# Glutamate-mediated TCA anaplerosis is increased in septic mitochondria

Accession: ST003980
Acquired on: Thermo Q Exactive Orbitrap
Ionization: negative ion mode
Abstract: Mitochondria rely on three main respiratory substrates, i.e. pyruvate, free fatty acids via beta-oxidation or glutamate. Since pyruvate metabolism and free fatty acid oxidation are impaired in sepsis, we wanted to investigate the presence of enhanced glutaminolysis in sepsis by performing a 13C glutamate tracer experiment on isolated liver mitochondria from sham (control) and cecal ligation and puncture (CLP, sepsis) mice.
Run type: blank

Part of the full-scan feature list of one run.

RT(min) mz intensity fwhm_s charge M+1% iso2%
26.79 326.234 3.3e6 8 1 20 -
26.80 299.235 4.0e6 17 1 17 -
26.80 211.135 3.9e6 7 1 11 -
26.80 266.213 3.6e6 8 1 17 -
26.82 212.076 1.2e7 5 - - -
26.83 141.017 2.4e7 13 - - -
26.83 282.208 1.6e7 8 1 17 1
26.83 87.045 5.5e6 12 - - -
26.84 159.103 9.8e6 22 - - -
26.86 198.187 4.0e6 6 1 13 -
26.90 221.155 4.9e6 6 1 14 -
26.91 293.177 2.7e7 6 1 18 1
26.91 236.106 7.1e6 6 1 14 -
26.99 87.045 4.7e6 4 - - -
27.04 156.103 6.4e6 13 1 9 -
27.04 342.229 3.2e6 9 1 19 -
27.14 344.245 1.5e7 8 1 21 2
27.14 159.103 9.3e6 2 - - -
27.14 87.045 5.6e6 11 - - -
27.15 199.146 4.0e6 8 1 12 -
27.18 348.266 6.1e6 8 1 21 3
27.20 212.076 1.4e7 33 - - -
27.20 159.103 9.1e6 9 - - -
27.20 339.302 3.4e6 10 1 22 -
27.26 141.017 2.3e7 19 - - -
27.26 87.045 5.2e6 6 - - -
27.42 141.017 1.9e7 4 - - -
27.43 265.229 4.6e6 10 1 18 2
27.44 210.151 5.9e6 7 - - -
27.51 212.076 1.3e7 7 - - -
27.54 159.103 8.7e6 5 - - -
27.56 210.151 5.7e6 7 - - -
27.56 275.187 3.6e6 14 - - -
27.59 87.045 5.3e6 2 - - -
27.63 212.076 1.3e7 7 - - -
27.64 367.261 5.1e7 6 1 22 2
27.64 87.045 6.2e6 2 - - -
27.64 449.265 4.1e6 6 1 23 3
27.64 157.124 8.8e6 2 - - -
27.68 157.124 2.5e7 5 1 10 -
27.68 87.045 6.1e6 22 - - -
27.68 239.127 4.2e6 6 1 12 -
27.70 159.103 8.3e6 9 - - -
27.71 282.208 4.6e6 23 1 17 1
27.72 141.017 2.0e7 3 - - -
27.72 210.151 5.6e6 25 - - -
27.72 110.976 4.7e6 40 - - -
27.75 326.307 1.7e7 7 1 22 2
27.79 159.103 8.8e6 2 - - -
27.85 141.017 2.2e7 14 - - -
27.85 159.103 9.0e6 14 - - -
27.99 141.017 1.9e7 4 - - -
28.05 312.180 1.2e7 6 1 15 1
28.05 394.183 3.6e6 6 1 18 2
28.06 230.177 1.3e7 6 1 14 1
28.07 159.103 8.2e6 9 - - -
28.07 87.045 4.8e6 8 - - -
28.17 87.045 4.9e6 5 - - -
28.18 212.076 1.4e7 33 - - -
28.26 159.103 7.3e6 5 - - -
28.29 277.182 5.3e6 6 1 18 1
28.30 87.045 4.9e6 6 - - -
28.31 326.307 4.9e6 8 1 22 2
28.33 159.103 8.7e6 5 - - -
28.37 141.017 2.0e7 30 - - -
28.37 87.045 5.0e6 5 - - -
28.39 409.345 2.3e7 7 1 26 3
28.39 256.229 5.2e6 7 1 15 -
28.41 282.208 5.8e6 6 1 17 -
28.42 272.224 3.8e6 8 1 17 -
28.43 87.045 5.1e6 8 - - -
28.45 212.076 1.5e7 4 - - -
28.47 255.234 7.7e7 9 - - -
28.52 283.265 1.3e7 141 1 20 2
28.53 212.076 1.5e7 3 - - -
28.60 409.345 1.1e7 7 1 24 3
28.64 212.076 1.6e7 6 - - -
28.65 337.237 8.2e6 32 1 19 -
28.70 212.076 1.6e7 4 - - -
28.70 255.234 1.3e8 14 1 18 -
28.75 255.234 1.4e8 11 1 17 1
28.75 110.976 6.4e6 48 1 1 -
28.75 87.045 5.3e6 24 - - -
28.75 210.150 4.5e6 72 - - -
28.76 171.139 1.2e7 7 1 11 -
28.77 212.076 1.6e7 8 - - -
28.87 256.237 1.9e7 3 - - -
28.89 212.076 1.6e7 3 - - -
28.90 141.017 1.5e7 5 - - -
28.92 255.234 9.8e7 2 1 17 -
28.93 212.076 1.5e7 2 - - -
28.96 212.076 1.7e7 4 - - -
28.99 159.103 7.5e6 8 - - -
28.99 87.045 4.9e6 218 - - -
29.00 221.155 1.1e7 2 - - -
29.03 212.076 1.5e7 3 - - -
29.04 255.234 7.1e7 2 1 17 -
29.04 221.155 2.7e7 3 1 15 1
29.11 212.076 1.6e7 5 - - -
29.11 159.103 7.1e6 6 - - -
29.12 141.017 1.4e7 5 - - -
29.13 351.266 5.7e6 6 1 22 2
29.19 141.017 1.5e7 15 - - -
29.25 212.076 1.7e7 7 - - -
29.29 233.155 8.6e6 6 1 15 1
29.34 265.149 3.5e7 2 1 13 4
29.36 297.154 5.6e6 6 - - -
29.40 255.234 2.3e7 6 - - -
29.47 210.151 3.4e6 27 - - -
29.48 297.154 4.3e7 2 - - -
29.48 159.103 6.7e6 23 - - -
29.53 297.154 6.8e7 8 1 17 4
29.56 415.330 7.6e6 6 1 21 2
29.56 355.309 5.3e6 6 1 19 -
29.57 212.076 1.7e7 10 - - -
29.66 266.213 3.8e6 5 - - -
29.68 141.017 1.2e7 4 - - -
29.69 212.076 1.6e7 5 - - -
29.71 266.213 4.5e6 4 1 18 -
29.76 311.169 5.3e6 5 - - -
29.78 212.076 1.6e7 7 - - -
29.78 255.234 1.2e7 3 - - -
29.80 309.175 9.2e6 2 1 15 -
29.83 255.234 1.1e7 6 - - -
29.89 212.076 1.8e7 3 - - -
29.89 311.169 1.6e7 8 - - -
29.90 210.150 4.4e6 26 - - -
29.95 141.017 1.1e7 5 - - -
29.96 159.103 6.2e6 40 - - -
30.00 255.234 1.1e7 8 - - -
30.00 313.165 8.0e6 3 - - -
30.01 212.076 1.9e7 10 - - -
30.03 311.169 2.0e8 5 1 19 4
30.03 353.201 7.2e6 5 1 17 5
30.06 141.017 1.2e7 5 - - -
30.06 255.234 1.1e7 7 - - -
30.06 125.097 4.0e6 7 1 10 -
30.11 212.076 1.8e7 5 - - -
30.18 255.234 9.8e6 3 - - -
30.20 141.017 1.1e7 37 - - -
30.25 255.234 9.1e6 2 - - -
30.28 255.234 8.9e6 6 - - -
30.30 415.355 3.4e6 8 1 26 3
30.32 250.146 2.6e7 7 1 15 1
30.36 269.213 3.0e6 6 1 16 -
30.39 255.234 8.4e6 5 - - -
30.39 326.188 3.5e6 8 - - -
30.41 293.180 8.0e6 5 1 15 4
30.43 212.076 1.8e7 12 - - -
30.45 199.171 2.0e7 4 1 13 1
30.45 205.160 4.2e6 3 - - -
30.46 362.255 3.8e6 6 1 21 -
30.50 212.076 1.9e7 5 - - -
30.52 325.185 1.6e8 7 1 20 4
30.52 205.160 5.3e7 5 1 15 1
30.52 255.234 8.4e6 6 - - -
30.56 281.249 3.1e7 5 1 18 -
30.57 413.376 3.2e6 7 1 25 4
30.60 281.249 3.8e7 3 1 19 -
30.65 281.249 3.8e7 2 - - -
30.66 255.234 8.5e6 8 - - -
30.67 212.076 1.9e7 19 - - -
30.74 125.097 3.3e6 7 1 8 -
30.77 141.017 8.9e6 8 - - -
30.79 269.213 3.7e6 6 1 17 -
30.82 141.017 8.8e6 5 - - -
30.83 413.376 3.1e6 6 1 26 3
30.95 212.076 1.9e7 5 - - -
30.99 339.201 7.2e7 7 1 20 4
31.01 255.234 7.6e6 2 - - -
31.02 212.076 2.0e7 7 - - -
31.05 255.234 7.9e6 12 - - -
31.05 271.229 4.4e6 6 1 17 -
31.06 405.288 5.3e6 6 1 23 3
31.11 281.249 6.7e6 16 - - -
31.21 212.076 1.8e7 5 - - -
31.25 255.234 6.8e6 3 - - -
31.36 212.076 1.9e7 7 - - -
31.36 255.234 7.9e6 5 - - -
31.36 297.244 3.3e6 16 1 18 -
31.40 255.234 7.7e6 2 - - -
31.48 255.234 9.1e6 5 - - -
31.49 212.076 1.9e7 8 - - -
31.52 255.234 1.0e7 5 - - -
31.53 141.017 8.4e6 5 - - -
31.62 212.076 1.9e7 10 - - -
31.62 391.289 1.7e7 64 1 20 3
31.62 255.234 1.0e7 5 - - -
31.62 405.305 8.4e6 160 1 21 3
31.62 331.268 5.5e6 38 1 3 -
31.63 345.284 4.4e6 62 - - -
31.66 141.017 8.5e6 5 - - -
31.66 110.976 7.6e6 161 1 1 5
31.67 159.103 6.1e6 156 - - -
31.69 254.250 8.4e6 6 1 18 1
31.70 427.392 2.4e7 6 1 27 4
31.71 269.249 3.4e6 16 1 18 -
31.77 141.017 8.6e6 5 - - -
31.79 212.076 1.9e7 12 - - -
31.84 255.234 1.0e7 23 - - -
31.85 413.376 1.2e7 7 1 26 3
31.85 240.234 3.7e6 7 1 17 -
31.88 283.265 5.3e6 41 - - -
31.90 254.372 1.3e8 5 1 15 1
31.90 253.366 3.1e7 6 1 3 1
31.91 252.359 4.5e6 3 1 4 23
31.98 227.202 5.7e6 2 - - -
32.01 228.205 5.7e6 2 - - -
32.04 227.202 5.9e7 6 - - -
32.04 141.017 7.7e6 5 - - -
32.08 414.302 1.8e7 7 1 27 4
32.10 388.298 5.7e6 6 1 25 3
32.11 212.076 2.0e7 12 - - -
32.15 141.017 8.3e6 8 - - -
32.16 505.376 7.3e6 157 - - -
32.22 299.202 1.0e7 6 1 22 2
32.26 141.017 7.8e6 5 - - -
32.30 254.250 4.3e6 3 1 18 2
32.32 427.392 1.4e7 7 1 26 3
32.46 141.017 8.1e6 9 - - -
32.46 255.234 7.0e6 13 - - -
32.54 253.218 4.9e6 4 - - -
32.62 212.076 1.9e7 30 - - -
32.62 141.017 7.6e6 5 - - -
32.65 241.218 3.1e6 4 - - -
32.69 141.017 7.6e6 3 - - -
32.69 241.218 3.9e6 7 1 17 -
32.69 253.218 1.1e7 8 1 16 1
32.70 816.573 4.0e6 227 - - -
32.76 212.076 1.7e7 2 - - -
32.81 141.017 7.8e6 22 - - -
32.82 212.076 1.9e7 8 - - -
32.82 255.234 6.8e6 11 - - -
32.90 255.234 6.7e6 3 - - -
32.91 345.284 3.2e6 38 1 17 -
32.92 241.218 3.6e6 2 - - -
32.99 241.218 1.4e7 7 1 17 1
33.03 255.234 7.1e6 11 - - -
33.03 283.265 4.3e6 5 - - -
33.23 212.076 2.2e7 24 - - -
33.23 141.017 8.7e6 12 - - -
33.23 255.234 7.7e6 8 - - -
33.27 885.545 5.5e6 40 1 53 -
33.29 279.234 2.6e7 5 1 20 2
33.32 810.527 3.7e6 53 - - -
33.36 255.234 6.8e6 5 - - -
33.51 255.234 6.6e6 8 - - -
33.55 212.076 1.9e7 35 - - -
33.64 255.234 6.6e6 6 - - -
33.77 141.017 1.3e7 16 - - -
33.79 345.284 3.4e6 34 - - -
33.83 283.265 5.0e6 44 - - -
33.86 255.234 5.2e6 3 - - -
33.91 255.234 4.6e6 8 - - -
33.91 212.076 1.8e7 8 - - -
34.00 141.017 2.8e7 5 - - -
34.00 283.265 2.0e7 8 1 19 2
34.03 212.076 1.5e7 3 - - -
34.07 283.265 1.9e7 10 - - -
34.17 141.017 4.0e7 10 - - -
34.20 212.076 1.3e7 5 - - -
34.21 345.016 5.6e6 26 1 9 -
34.21 427.020 4.8e6 27 - - -
34.26 305.024 1.3e7 9 - - -
34.28 141.017 4.9e7 5 - - -
34.32 212.076 1.2e7 10 - - -
34.35 633.036 5.9e6 19 1 17 -
34.35 715.038 4.3e6 18 - - -
34.36 387.027 2.1e7 26 1 11 2
34.36 469.031 1.4e7 23 1 14 -
34.36 551.033 8.9e6 20 1 17 3
34.37 141.017 5.7e7 8 1 5 -
34.37 305.024 1.7e7 8 1 9 -
34.37 223.021 1.0e7 33 1 7 -
34.46 141.017 5.2e7 6 - - -
34.49 212.076 1.1e7 9 - - -
34.59 141.017 4.0e7 6 - - -
34.59 305.024 1.0e7 5 - - -
34.70 212.076 9.7e6 5 - - -
34.75 141.017 3.2e7 4 - - -
34.89 201.026 2.7e7 11 1 9 14
34.89 283.029 4.7e6 9 1 5 14
34.89 202.027 3.3e6 8 1 2 7
34.95 217.004 1.2e7 7 - - -
35.04 141.017 1.8e7 5 - - -
35.06 217.004 1.3e7 19 1 6 -
35.09 141.017 1.6e7 2 - - -
35.12 141.017 1.7e7 17 - - -
35.44 141.017 1.1e7 7 - - -
35.53 141.017 9.7e6 2 - - -
35.59 141.017 9.2e6 2 - - -
35.63 141.017 1.0e7 7 - - -
35.71 141.017 9.6e6 4 - - -
35.85 141.017 9.1e6 15 - - -
36.09 141.017 6.8e6 4 - - -
36.29 141.017 8.1e6 7 - - -
36.55 141.017 6.1e6 2 - - -
36.73 141.017 5.6e6 5 - - -
36.83 179.015 6.2e6 26 - - -
